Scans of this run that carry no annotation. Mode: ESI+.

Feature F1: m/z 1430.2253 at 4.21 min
[98.983]=0.18
[185.087]=0.06
[196.959]=1.00
[283.050]=0.06
[294.936]=0.48
[311.967]=0.11
[316.933]=0.08
[392.870]=0.06
[392.917]=0.53
[414.900]=0.19
[415.884]=0.09
[448.228]=0.07
[490.897]=0.25
[507.916]=0.09
[543.805]=0.08
[588.863]=0.26
[605.889]=0.18
[648.773]=0.06
[649.243]=0.09
[686.840]=0.21
[703.872]=0.07
[784.820]=0.09
[801.853]=0.16
[806.794]=0.17
[841.083]=0.07
[904.823]=0.10
[1091.265]=0.07
[1100.724]=0.11

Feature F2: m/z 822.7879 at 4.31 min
[136.937]=0.07
[163.054]=0.03
[196.958]=0.07
[325.110]=0.10
[330.675]=0.04
[332.885]=0.07
[350.898]=0.28
[377.695]=0.03
[430.863]=1.00
[431.077]=0.03
[431.293]=0.04
[431.852]=0.04
[432.192]=0.04
[434.850]=0.04
[448.867]=0.06
[488.168]=0.03
[528.838]=0.12
[530.832]=0.05

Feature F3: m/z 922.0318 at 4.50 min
[145.050]=0.11
[196.960]=0.22
[234.917]=0.11
[270.932]=0.08
[325.116]=0.26
[332.889]=0.18
[338.907]=0.12
[350.855]=0.12
[350.901]=0.37
[352.927]=0.08
[419.197]=0.07
[430.864]=1.00
[432.251]=0.19
[432.854]=0.09
[436.933]=0.08
[448.778]=0.07
[448.869]=0.14
[454.838]=0.07
[459.234]=0.10
[472.875]=0.07
[518.222]=0.07
[528.847]=0.17
[530.988]=0.10
[531.172]=0.08
[585.978]=0.07
[612.808]=0.09
[677.978]=0.21
[790.030]=0.07

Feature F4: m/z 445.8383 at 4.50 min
[129.098]=0.06
[154.939]=0.06
[157.096]=0.05
[172.956]=0.07
[205.938]=0.06
[217.084]=0.07
[231.135]=0.06
[231.866]=0.09
[239.071]=0.05
[249.840]=0.05
[249.872]=0.32
[250.885]=0.08
[252.884]=0.06
[252.921]=0.13
[260.885]=0.05
[266.166]=0.05
[267.882]=0.31
[268.896]=0.21
[270.937]=0.05
[285.893]=1.00
[286.893]=0.10
[288.903]=0.10
[308.917]=0.05
[316.009]=0.05
[347.859]=0.09
[350.899]=0.08
[363.862]=0.08
[365.867]=0.20

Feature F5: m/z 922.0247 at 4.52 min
[145.051]=0.12
[163.063]=0.24
[196.961]=0.24
[218.942]=0.09
[240.931]=0.07
[247.924]=0.07
[252.919]=0.08
[271.099]=0.07
[287.986]=0.07
[325.111]=0.29
[332.889]=0.31
[336.905]=0.07
[350.895]=1.00
[381.158]=0.07
[416.855]=0.10
[430.861]=0.57
[432.861]=0.07
[432.989]=0.07
[434.888]=0.09
[436.855]=0.09
[448.876]=0.15
[455.097]=0.06
[528.835]=0.11
[528.876]=0.07
[649.213]=0.07
[677.975]=0.09
[789.953]=0.08
[790.003]=0.08

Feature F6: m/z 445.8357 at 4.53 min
[96.988]=0.08
[136.932]=0.06
[141.102]=0.07
[157.095]=0.10
[160.052]=0.06
[181.105]=0.06
[190.966]=0.12
[239.137]=0.07
[247.870]=0.09
[249.872]=0.60
[250.881]=0.26
[252.929]=0.07
[257.157]=0.07
[262.885]=0.07
[265.889]=0.09
[266.886]=0.10
[267.882]=0.59
[268.886]=0.12
[270.922]=0.11
[270.966]=0.05
[283.897]=0.08
[283.955]=0.07
[285.892]=1.00
[286.069]=0.06
[286.138]=0.08
[286.900]=0.12
[347.858]=0.15
[365.864]=0.09

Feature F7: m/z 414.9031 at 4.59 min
[98.075]=0.06
[120.967]=1.00
[127.084]=0.11
[128.089]=0.06
[138.977]=0.18
[146.961]=0.06
[147.080]=0.06
[149.059]=0.13
[155.082]=0.06
[171.077]=0.06
[207.104]=0.05
[218.942]=0.11
[236.941]=0.13
[241.880]=0.09
[254.957]=0.13
[256.131]=0.05
[256.944]=0.09
[265.109]=0.07
[272.080]=0.06
[294.937]=0.06
[303.185]=0.06
[318.178]=0.05
[318.903]=0.18
[330.161]=0.06
[331.198]=0.05
[334.920]=0.08
[340.815]=0.07
[340.843]=0.05

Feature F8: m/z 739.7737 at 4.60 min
[145.043]=0.04
[200.107]=0.04
[267.883]=0.04
[285.896]=0.05
[290.062]=0.04
[345.854]=0.09
[347.842]=0.40
[348.858]=0.07
[350.859]=0.05
[363.864]=0.08
[365.861]=1.00
[366.062]=0.03
[366.860]=0.10
[368.863]=0.03
[443.823]=0.05
[445.773]=0.04
[445.827]=0.72
[498.211]=0.04

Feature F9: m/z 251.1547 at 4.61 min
[95.063]=0.04
[110.071]=1.00
[110.096]=0.08
[111.072]=0.06
[114.116]=0.04
[166.059]=0.09
[170.100]=0.04
[178.077]=0.04
[178.135]=0.38
[179.137]=0.05
[206.131]=0.08
[223.157]=0.09
[233.143]=0.05
[234.127]=0.05
[235.132]=0.05

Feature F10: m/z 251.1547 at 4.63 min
[95.057]=0.10
[110.071]=1.00
[111.074]=0.10
[137.108]=0.06
[138.072]=0.10
[147.112]=0.03
[150.071]=0.04
[159.094]=0.04
[161.106]=0.04
[166.062]=0.16
[167.064]=0.04
[171.112]=0.03
[178.131]=0.41
[178.838]=0.04
[179.136]=0.12
[186.070]=0.05
[190.134]=0.05
[191.142]=0.03
[192.128]=0.03
[203.905]=0.03
[205.086]=0.05
[223.154]=0.13
[227.105]=0.03
[233.155]=0.07
[234.123]=0.06
[251.152]=0.56

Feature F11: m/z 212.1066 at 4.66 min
[117.068]=0.06
[125.071]=1.00
[126.073]=0.09
[153.062]=0.09
[154.072]=0.05
[154.941]=0.04
[157.899]=0.03
[166.941]=0.05
[180.938]=0.04
[195.076]=0.28
[196.078]=0.11
[202.965]=0.05

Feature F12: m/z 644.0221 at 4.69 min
[196.980]=0.07
[199.056]=0.05
[249.871]=0.21
[252.886]=0.10
[267.881]=0.20
[268.891]=0.30
[270.891]=0.07
[283.012]=0.08
[285.895]=0.38
[286.896]=0.08
[287.912]=0.05
[288.902]=0.09
[290.890]=0.06
[347.851]=0.43
[348.863]=0.13
[365.859]=1.00
[366.050]=0.11
[368.878]=0.15
[370.863]=0.07
[372.046]=0.07
[372.684]=0.06
[390.863]=0.07
[423.081]=0.07
[445.834]=0.05
[448.108]=0.06
[469.062]=0.05
[597.177]=0.06
[597.274]=0.06

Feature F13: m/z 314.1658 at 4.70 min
[110.069]=0.17
[149.059]=0.39
[149.094]=0.10
[155.080]=0.07
[172.951]=0.06
[176.121]=0.08
[185.058]=0.06
[187.077]=0.06
[187.106]=0.12
[190.961]=0.06
[197.123]=0.06
[199.068]=0.06
[205.928]=0.06
[231.126]=0.16
[232.109]=0.06
[245.066]=0.06
[249.871]=0.23
[251.101]=0.13
[265.887]=0.07
[267.884]=0.77
[269.162]=0.12
[276.050]=0.06
[277.004]=0.06
[285.894]=1.00
[286.893]=0.11
[287.144]=0.08
[295.034]=0.08
[295.106]=0.07

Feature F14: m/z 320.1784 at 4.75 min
[98.060]=0.08
[99.056]=0.09
[107.053]=0.04
[127.091]=0.06
[129.101]=0.04
[133.049]=0.04
[135.067]=0.05
[140.078]=0.05
[143.081]=0.06
[147.041]=0.05
[155.082]=0.07
[159.071]=0.04
[169.046]=0.04
[182.954]=0.04
[188.107]=0.15
[216.098]=0.13
[233.128]=0.62
[234.135]=0.05
[235.139]=0.04
[241.872]=0.05
[254.108]=0.04
[258.173]=0.04
[260.135]=0.07
[261.121]=1.00
[262.127]=0.26
[292.891]=0.04
[303.134]=0.06
[304.143]=0.04

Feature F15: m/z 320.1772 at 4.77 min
[98.062]=0.14
[99.072]=0.04
[122.053]=0.03
[127.090]=0.04
[134.065]=0.04
[135.062]=0.04
[136.073]=0.12
[137.069]=0.05
[146.061]=0.06
[155.077]=0.04
[166.055]=0.04
[171.080]=0.04
[188.106]=0.10
[191.086]=0.05
[216.100]=0.14
[217.098]=0.05
[224.984]=0.03
[233.130]=0.59
[234.128]=0.05
[261.124]=1.00
[262.127]=0.23
[263.130]=0.03
[278.150]=0.04
[303.155]=0.12

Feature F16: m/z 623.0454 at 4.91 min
[269.937]=0.05
[274.932]=0.05
[287.945]=0.05
[289.943]=0.08
[290.929]=0.04
[329.958]=0.05
[331.953]=0.13
[351.959]=0.10
[353.954]=0.04
[393.970]=0.23
[395.965]=0.05
[413.975]=0.14
[415.973]=0.13
[455.985]=0.21
[457.981]=0.05
[475.992]=0.25
[477.989]=0.42
[478.990]=0.05
[540.006]=1.00
[541.006]=0.12
[558.017]=0.33

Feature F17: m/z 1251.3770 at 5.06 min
[145.050]=0.13
[163.058]=0.20
[173.017]=0.09
[189.121]=0.09
[289.095]=0.10
[325.112]=1.00
[326.129]=0.07
[367.140]=0.06
[385.125]=0.06
[442.189]=0.08
[487.169]=0.11
[489.202]=0.07
[517.297]=0.05
[529.266]=0.07
[649.186]=0.08
[658.938]=0.06
[760.997]=0.08
[769.706]=0.09
[802.891]=0.07
[819.928]=0.08
[955.622]=0.07

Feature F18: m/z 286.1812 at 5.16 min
[96.051]=0.10
[97.074]=0.07
[98.986]=0.12
[105.067]=0.09
[110.071]=0.07
[112.113]=0.08
[123.082]=0.09
[125.071]=0.20
[135.895]=0.07
[167.909]=0.06
[172.088]=0.06
[175.111]=0.08
[178.095]=0.08
[183.148]=1.00
[184.151]=0.07
[189.125]=0.27
[192.915]=0.06
[201.124]=0.12
[205.914]=0.07
[209.134]=0.11
[210.087]=0.07
[211.143]=0.12
[217.048]=0.07
[250.130]=0.08
[251.959]=0.06
[268.880]=0.07
[270.946]=0.10
[284.167]=0.09

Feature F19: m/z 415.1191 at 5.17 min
[108.959]=0.04
[109.028]=1.00
[109.080]=0.05
[110.031]=0.12
[127.039]=0.11
[127.988]=0.04
[155.082]=0.46
[156.081]=0.06
[157.096]=0.03
[190.963]=0.04
[197.094]=0.09
[207.007]=0.07
[217.012]=0.04
[225.014]=0.05
[225.087]=0.62
[226.092]=0.11
[243.027]=0.07
[243.096]=0.16
[245.084]=0.04
[257.111]=0.04
[263.099]=0.04
[270.927]=0.06
[285.891]=0.04
[285.920]=0.04
[312.856]=0.04
[397.037]=0.08
[399.114]=0.04
[404.005]=0.03

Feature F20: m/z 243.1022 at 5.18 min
[98.986]=0.10
[109.029]=0.13
[110.067]=0.04
[123.143]=0.03
[126.057]=0.03
[133.075]=0.04
[141.067]=0.19
[144.980]=0.05
[152.063]=0.04
[163.109]=0.04
[169.095]=0.03
[176.975]=0.03
[180.069]=0.05
[192.994]=0.04
[197.036]=0.04
[197.092]=1.00
[198.067]=0.03
[198.104]=0.09
[208.084]=0.05
[213.922]=0.04
[222.017]=0.04
[224.911]=0.04
[225.087]=0.37
[226.091]=0.04

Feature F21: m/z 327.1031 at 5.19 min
[98.983]=0.64
[127.086]=0.09
[136.931]=0.07
[154.938]=0.04
[155.080]=1.00
[156.085]=0.11
[162.062]=0.03
[172.949]=0.12
[173.020]=0.08
[174.021]=0.04
[183.998]=0.04
[190.965]=0.10
[234.131]=0.05
[252.930]=0.07
[271.851]=0.03
[275.050]=0.04
[291.003]=0.03

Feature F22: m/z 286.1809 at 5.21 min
[97.026]=0.04
[114.089]=0.03
[119.087]=0.05
[121.989]=0.04
[125.077]=0.06
[129.096]=0.03
[136.935]=0.03
[139.082]=0.03
[164.054]=0.03
[172.961]=0.04
[173.954]=0.03
[179.056]=0.03
[183.149]=1.00
[184.101]=0.05
[184.152]=0.17
[187.945]=0.05
[189.124]=0.18
[197.089]=0.05
[199.104]=0.07
[201.102]=0.03
[201.124]=0.03
[209.127]=0.12
[211.143]=0.05
[213.924]=0.04
[228.884]=0.04
[234.915]=0.04
[244.931]=0.04

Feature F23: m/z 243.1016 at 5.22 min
[99.041]=0.06
[109.029]=0.16
[110.032]=0.04
[132.065]=0.15
[139.084]=0.04
[141.063]=0.18
[147.109]=0.04
[154.945]=0.05
[169.090]=0.04
[170.083]=0.05
[172.946]=0.05
[173.910]=0.04
[180.067]=0.05
[197.091]=1.00
[198.098]=0.15
[199.102]=0.04
[212.146]=0.04
[225.060]=0.04
[225.086]=0.24

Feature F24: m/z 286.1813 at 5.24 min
[99.066]=0.06
[110.055]=0.04
[114.090]=0.13
[155.081]=0.06
[168.079]=0.06
[179.124]=0.04
[181.138]=0.04
[183.103]=0.05
[183.147]=1.00
[184.148]=0.05
[184.169]=0.04
[185.008]=0.04
[189.120]=0.15
[203.220]=0.04
[207.112]=0.06
[208.968]=0.04
[209.128]=0.23
[210.129]=0.07
[211.143]=0.10
[217.080]=0.05
[239.098]=0.05
[250.885]=0.04
[266.981]=0.05

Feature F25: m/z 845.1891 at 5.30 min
[97.026]=0.03
[98.984]=0.17
[127.036]=0.11
[145.049]=0.48
[163.059]=0.58
[173.019]=0.13
[225.016]=0.36
[261.036]=1.00
[262.040]=0.07
[263.037]=0.05
[289.087]=0.03
[323.912]=0.03
[325.111]=0.54
[326.112]=0.07
[347.100]=0.04
[423.090]=0.08
[487.173]=0.03
[497.123]=0.03

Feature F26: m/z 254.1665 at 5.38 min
[125.070]=0.14
[167.117]=0.24
[194.129]=0.05
[195.112]=1.00
[196.114]=0.16

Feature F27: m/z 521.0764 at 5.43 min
[97.028]=0.24
[98.985]=1.00
[109.028]=0.03
[127.040]=0.29
[128.041]=0.05
[145.048]=0.43
[146.057]=0.04
[163.061]=0.25
[183.007]=0.04
[207.006]=0.04
[211.912]=0.06
[215.971]=0.05
[225.017]=0.21
[229.929]=0.11
[242.938]=0.05
[261.037]=0.31
[262.035]=0.07
[275.993]=0.04

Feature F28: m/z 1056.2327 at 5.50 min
[145.048]=0.06
[163.060]=0.17
[225.015]=0.07
[261.036]=0.72
[279.049]=0.03
[289.092]=0.06
[325.113]=1.00
[326.115]=0.12
[327.116]=0.03
[423.087]=0.63
[424.091]=0.13
[425.089]=0.04
[487.166]=0.33
[488.170]=0.08
[521.069]=0.13
[585.142]=0.10
[586.148]=0.03
[649.214]=0.22
[650.226]=0.06
[747.198]=0.24
[748.200]=0.11
[749.203]=0.03
[845.184]=0.11
[846.166]=0.04

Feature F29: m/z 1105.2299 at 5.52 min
[145.045]=0.09
[163.060]=0.15
[225.025]=0.04
[258.109]=0.05
[261.037]=0.73
[263.045]=0.04
[325.112]=1.00
[326.118]=0.13
[423.088]=0.94
[424.091]=0.13
[425.088]=0.05
[451.143]=0.05
[487.166]=0.46
[488.169]=0.17
[521.068]=0.23
[585.139]=0.08
[649.222]=0.34
[650.223]=0.12
[747.190]=0.52
[748.203]=0.18
[792.631]=0.06
[793.140]=0.05
[845.172]=0.32
[846.141]=0.04
[846.186]=0.08
[847.189]=0.04
[973.349]=0.05
[1071.341]=0.05

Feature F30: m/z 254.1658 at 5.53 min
[98.059]=0.10
[125.068]=0.12
[136.061]=0.25
[154.074]=0.03
[167.116]=0.18
[168.121]=0.05
[194.127]=0.05
[195.112]=1.00
[196.113]=0.09

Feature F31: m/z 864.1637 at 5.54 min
[98.986]=0.04
[127.037]=0.05
[145.049]=0.11
[163.060]=0.14
[225.014]=0.07
[261.036]=0.60
[262.036]=0.04
[325.112]=0.45
[326.119]=0.04
[327.113]=0.03
[344.089]=0.10
[347.093]=1.00
[348.097]=0.10
[423.089]=0.22
[445.070]=0.55
[461.039]=0.10
[487.158]=0.07
[506.139]=0.16
[507.152]=0.03
[555.130]=0.04
[559.009]=0.06
[622.015]=0.03
[769.175]=0.04
[785.140]=0.12

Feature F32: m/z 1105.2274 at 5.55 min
[98.973]=0.05
[163.056]=0.11
[225.000]=0.06
[261.036]=0.82
[289.089]=0.06
[325.113]=1.00
[326.097]=0.11
[326.115]=0.13
[327.117]=0.06
[387.085]=0.06
[423.092]=0.88
[424.096]=0.12
[425.110]=0.08
[487.171]=0.37
[488.182]=0.10
[489.163]=0.07
[521.074]=0.18
[585.139]=0.15
[586.159]=0.06
[649.225]=0.24
[650.217]=0.08
[651.229]=0.05
[747.206]=0.50
[748.197]=0.20
[749.205]=0.07
[845.169]=0.35
[846.177]=0.14
[1071.325]=0.06

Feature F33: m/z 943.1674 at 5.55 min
[98.983]=0.05
[127.033]=0.04
[129.032]=0.04
[145.049]=0.15
[147.047]=0.04
[163.061]=0.38
[164.064]=0.06
[181.073]=0.05
[225.018]=0.22
[261.040]=1.00
[262.047]=0.13
[263.049]=0.05
[279.049]=0.05
[289.103]=0.07
[325.116]=0.78
[326.114]=0.08
[347.085]=0.09
[378.037]=0.06
[387.089]=0.04
[423.086]=0.41
[424.102]=0.07
[425.078]=0.05
[487.149]=0.05
[487.171]=0.07
[488.177]=0.06
[540.018]=0.04
[617.237]=0.04
[649.223]=0.07

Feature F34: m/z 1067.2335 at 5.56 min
[145.050]=0.05
[163.060]=0.08
[225.012]=0.06
[261.036]=0.73
[262.043]=0.08
[289.092]=0.07
[325.112]=1.00
[326.113]=0.12
[347.096]=0.18
[348.094]=0.06
[423.087]=0.62
[424.095]=0.07
[445.074]=0.44
[487.166]=0.22
[488.170]=0.08
[521.068]=0.13
[585.141]=0.06
[586.141]=0.05
[649.222]=0.23
[650.218]=0.06
[747.190]=0.27
[748.189]=0.07
[769.174]=0.09
[845.176]=0.13
[846.184]=0.08
[867.156]=0.32
[868.173]=0.05
[869.146]=0.04

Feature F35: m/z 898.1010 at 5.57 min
[98.981]=0.10
[145.049]=0.29
[163.058]=0.22
[225.013]=0.17
[257.985]=0.08
[261.036]=1.00
[262.037]=0.12
[275.992]=0.15
[289.089]=0.12
[313.948]=0.19
[314.959]=0.08
[316.957]=0.07
[325.109]=0.44
[326.117]=0.19
[331.957]=0.18
[378.023]=0.52
[379.022]=0.09
[411.931]=0.12
[423.089]=0.25
[424.097]=0.10
[475.999]=0.39
[477.010]=0.16
[479.008]=0.12
[487.166]=0.09
[540.075]=0.36
[541.079]=0.10
[702.122]=0.12
[703.138]=0.07

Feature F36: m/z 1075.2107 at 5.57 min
[145.049]=0.13
[163.064]=0.17
[261.038]=0.97
[325.115]=1.00
[326.107]=0.13
[347.092]=0.41
[423.092]=0.45
[424.087]=0.14
[445.072]=0.54
[446.075]=0.20
[461.041]=0.14
[487.177]=0.34
[506.139]=0.46
[521.064]=0.17
[555.120]=0.19
[555.625]=0.27
[604.096]=0.14
[649.212]=0.20
[668.189]=0.13
[668.700]=0.19
[717.171]=0.14
[747.196]=0.32
[748.217]=0.15
[766.168]=0.30
[815.161]=0.12
[867.146]=0.13
[883.119]=0.59
[884.118]=0.16

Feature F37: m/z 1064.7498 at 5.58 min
[145.051]=0.08
[163.060]=0.11
[225.011]=0.07
[261.036]=0.86
[262.040]=0.11
[289.093]=0.04
[325.114]=1.00
[326.110]=0.11
[347.091]=0.29
[423.090]=0.75
[424.085]=0.09
[445.074]=0.54
[446.078]=0.05
[487.165]=0.41
[488.171]=0.10
[521.064]=0.12
[585.144]=0.09
[649.216]=0.21
[650.233]=0.05
[747.200]=0.39
[748.199]=0.10
[749.221]=0.04
[769.172]=0.14
[811.264]=0.04
[845.179]=0.15
[846.155]=0.07
[867.148]=0.32
[868.167]=0.05

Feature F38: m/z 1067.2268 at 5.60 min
[145.049]=0.16
[163.061]=0.12
[225.020]=0.05
[261.037]=0.62
[262.038]=0.07
[289.089]=0.08
[325.113]=0.93
[326.114]=0.14
[347.096]=0.28
[423.091]=1.00
[424.088]=0.10
[445.069]=0.55
[446.067]=0.11
[451.141]=0.06
[487.168]=0.36
[488.168]=0.08
[521.070]=0.09
[585.143]=0.06
[649.214]=0.23
[650.210]=0.08
[747.196]=0.30
[748.196]=0.12
[769.166]=0.12
[845.170]=0.13
[846.174]=0.06
[867.151]=0.32
[868.146]=0.06
[869.144]=0.05

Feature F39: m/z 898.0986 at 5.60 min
[98.984]=0.22
[127.039]=0.16
[145.048]=0.37
[163.059]=0.41
[165.064]=0.09
[225.016]=0.15
[261.038]=0.58
[275.995]=0.18
[289.092]=0.09
[299.995]=0.09
[313.946]=0.22
[314.953]=0.09
[325.112]=1.00
[326.106]=0.19
[327.117]=0.10
[331.954]=0.44
[360.009]=0.13
[376.023]=0.09
[378.025]=0.71
[379.026]=0.13
[423.093]=0.29
[476.002]=0.49
[477.002]=0.24
[479.012]=0.25
[487.170]=0.16
[540.080]=0.25
[702.128]=0.21
[703.128]=0.09

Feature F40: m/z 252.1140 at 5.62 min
[98.055]=0.05
[110.071]=0.03
[119.035]=0.07
[122.095]=0.06
[125.069]=0.17
[136.062]=0.84
[137.066]=0.18
[151.093]=0.05
[154.074]=0.06
[167.117]=0.23
[185.116]=0.05
[190.964]=0.08
[194.131]=0.05
[195.113]=1.00
[196.118]=0.04
[201.003]=0.04
[219.015]=0.06
[237.032]=0.03

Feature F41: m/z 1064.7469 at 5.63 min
[98.981]=0.06
[163.056]=0.11
[225.019]=0.07
[261.036]=1.00
[325.113]=0.92
[326.108]=0.13
[327.118]=0.05
[347.097]=0.22
[348.104]=0.06
[387.067]=0.05
[423.090]=0.94
[424.095]=0.13
[425.094]=0.08
[445.069]=0.59
[446.080]=0.12
[487.165]=0.38
[488.172]=0.06
[521.076]=0.12
[585.146]=0.12
[649.223]=0.24
[650.220]=0.07
[747.199]=0.40
[769.192]=0.07
[845.186]=0.15
[846.195]=0.06
[867.165]=0.29
[868.160]=0.05
[868.204]=0.08

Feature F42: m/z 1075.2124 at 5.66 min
[163.059]=0.17
[225.015]=0.11
[261.037]=0.80
[262.046]=0.07
[325.113]=1.00
[326.119]=0.13
[347.097]=0.22
[423.091]=0.52
[445.076]=0.14
[461.042]=0.12
[487.170]=0.21
[506.132]=0.12
[521.064]=0.12
[555.124]=0.23
[585.149]=0.08
[649.212]=0.19
[717.180]=0.20
[717.696]=0.07
[747.198]=0.22
[748.197]=0.07
[766.164]=0.09
[766.679]=0.10
[785.144]=0.20
[816.174]=0.09
[867.149]=0.30
[868.166]=0.08
[883.118]=0.37
[884.120]=0.09

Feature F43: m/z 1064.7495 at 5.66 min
[145.049]=0.11
[163.059]=0.09
[225.018]=0.06
[261.039]=0.86
[262.042]=0.11
[289.092]=0.09
[325.112]=1.00
[326.113]=0.11
[327.119]=0.05
[347.093]=0.41
[423.092]=0.84
[424.094]=0.14
[445.069]=0.71
[446.070]=0.06
[487.171]=0.42
[488.167]=0.12
[521.064]=0.24
[522.066]=0.05
[585.139]=0.09
[649.216]=0.39
[650.229]=0.08
[747.199]=0.41
[748.193]=0.18
[769.177]=0.07
[845.173]=0.17
[846.175]=0.09
[867.148]=0.29
[868.161]=0.10

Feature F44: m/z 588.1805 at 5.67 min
[97.029]=0.04
[98.931]=0.05
[98.985]=0.13
[120.081]=0.72
[121.083]=0.06
[122.087]=0.05
[127.038]=0.03
[145.046]=0.05
[149.058]=0.06
[166.085]=1.00
[167.088]=0.07
[208.095]=0.04
[213.083]=0.03
[244.092]=0.04
[261.038]=0.04
[310.130]=0.04
[311.134]=0.06
[404.186]=0.04
[413.979]=0.04
[558.012]=0.14
[558.999]=0.04
[586.069]=0.04

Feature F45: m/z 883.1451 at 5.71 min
[145.047]=0.07
[145.068]=0.05
[146.053]=0.05
[245.031]=0.05
[261.038]=0.09
[275.992]=0.06
[316.992]=0.10
[325.113]=0.12
[347.097]=0.24
[348.089]=0.08
[363.068]=0.08
[365.065]=0.05
[382.955]=0.04
[401.016]=0.05
[445.070]=0.07
[461.034]=1.00
[462.043]=0.20
[475.985]=0.05
[479.046]=0.17
[480.050]=0.08
[503.046]=0.06
[540.985]=0.05
[559.013]=0.38
[560.027]=0.05
[577.027]=0.05
[767.127]=0.07
[785.139]=0.23
[786.130]=0.04

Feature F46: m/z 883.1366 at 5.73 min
[145.050]=0.15
[163.058]=0.09
[261.036]=0.16
[275.981]=0.07
[299.032]=0.06
[316.984]=0.07
[347.092]=0.24
[363.083]=0.08
[365.144]=0.05
[401.017]=0.06
[420.043]=0.06
[460.528]=0.05
[461.033]=1.00
[462.043]=0.11
[470.547]=0.06
[475.991]=0.13
[479.046]=0.21
[481.048]=0.05
[503.037]=0.09
[504.278]=0.05
[559.011]=0.39
[560.016]=0.08
[623.078]=0.07
[665.098]=0.08
[767.129]=0.07
[785.139]=0.33
[786.127]=0.05
[800.114]=0.08

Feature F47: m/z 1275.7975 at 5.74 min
[98.983]=0.12
[163.063]=0.08
[261.036]=0.50
[325.112]=0.81
[326.115]=0.19
[327.109]=0.12
[347.093]=0.10
[423.091]=1.00
[424.081]=0.09
[445.073]=0.38
[487.164]=0.56
[488.166]=0.11
[521.075]=0.24
[585.145]=0.18
[649.218]=0.36
[650.218]=0.17
[651.222]=0.07
[747.190]=0.55
[748.202]=0.26
[769.180]=0.08
[845.175]=0.56
[846.171]=0.19
[847.172]=0.08
[867.144]=0.38
[868.135]=0.09
[1169.281]=0.13
[1170.288]=0.08
[1267.269]=0.10

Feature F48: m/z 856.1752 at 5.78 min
[145.048]=0.20
[163.063]=0.13
[164.060]=0.04
[225.018]=0.05
[261.035]=0.69
[262.033]=0.07
[289.094]=0.05
[325.114]=0.67
[326.114]=0.13
[336.901]=0.04
[347.093]=1.00
[348.096]=0.09
[416.867]=0.09
[423.087]=0.43
[424.087]=0.04
[445.070]=0.63
[446.072]=0.13
[487.161]=0.19
[585.139]=0.04
[649.223]=0.06
[661.178]=0.03
[672.206]=0.03
[747.195]=0.08
[769.180]=0.10
[845.176]=0.03

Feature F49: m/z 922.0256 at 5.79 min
[98.987]=0.05
[145.048]=0.08
[163.056]=0.06
[233.097]=0.03
[261.038]=0.18
[307.963]=0.05
[325.113]=0.09
[347.084]=0.09
[354.083]=0.03
[361.036]=0.04
[393.926]=0.03
[411.936]=0.03
[423.098]=0.07
[456.213]=0.03
[475.992]=0.05
[498.224]=0.03
[501.066]=0.04
[540.069]=0.04
[573.982]=0.03
[574.965]=0.04
[603.040]=0.04
[622.037]=0.03
[677.955]=0.04
[703.141]=0.03
[789.990]=0.04
[790.064]=0.04
[800.096]=0.04
[922.013]=1.00

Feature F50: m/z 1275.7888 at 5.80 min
[163.062]=0.14
[261.034]=0.65
[262.039]=0.12
[325.111]=0.91
[326.114]=0.16
[347.094]=0.13
[423.090]=1.00
[424.097]=0.24
[425.093]=0.12
[445.074]=0.43
[446.090]=0.14
[487.165]=0.48
[488.171]=0.21
[521.072]=0.26
[585.137]=0.17
[649.211]=0.38
[650.225]=0.18
[747.200]=0.71
[748.208]=0.28
[769.179]=0.23
[770.182]=0.11
[845.177]=0.65
[846.174]=0.12
[867.161]=0.46
[868.153]=0.13
[1169.276]=0.17
[1191.257]=0.14
[1267.259]=0.12

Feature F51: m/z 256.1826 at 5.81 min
[97.863]=0.06
[98.061]=0.17
[99.093]=0.07
[105.038]=0.06
[110.078]=0.11
[124.112]=0.12
[127.084]=0.14
[150.000]=0.06
[150.991]=0.09
[152.106]=0.33
[166.131]=0.05
[167.113]=0.06
[169.133]=0.48
[181.106]=0.07
[195.110]=0.32
[196.116]=0.14
[197.130]=1.00
[198.126]=0.11
[239.160]=0.12
[240.082]=0.06

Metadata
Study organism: Colostethus panamansis
Instrument: maXis
Extract: ethyl acetate
Setting: dorsal skin
Medium: R2A broth
Dataset: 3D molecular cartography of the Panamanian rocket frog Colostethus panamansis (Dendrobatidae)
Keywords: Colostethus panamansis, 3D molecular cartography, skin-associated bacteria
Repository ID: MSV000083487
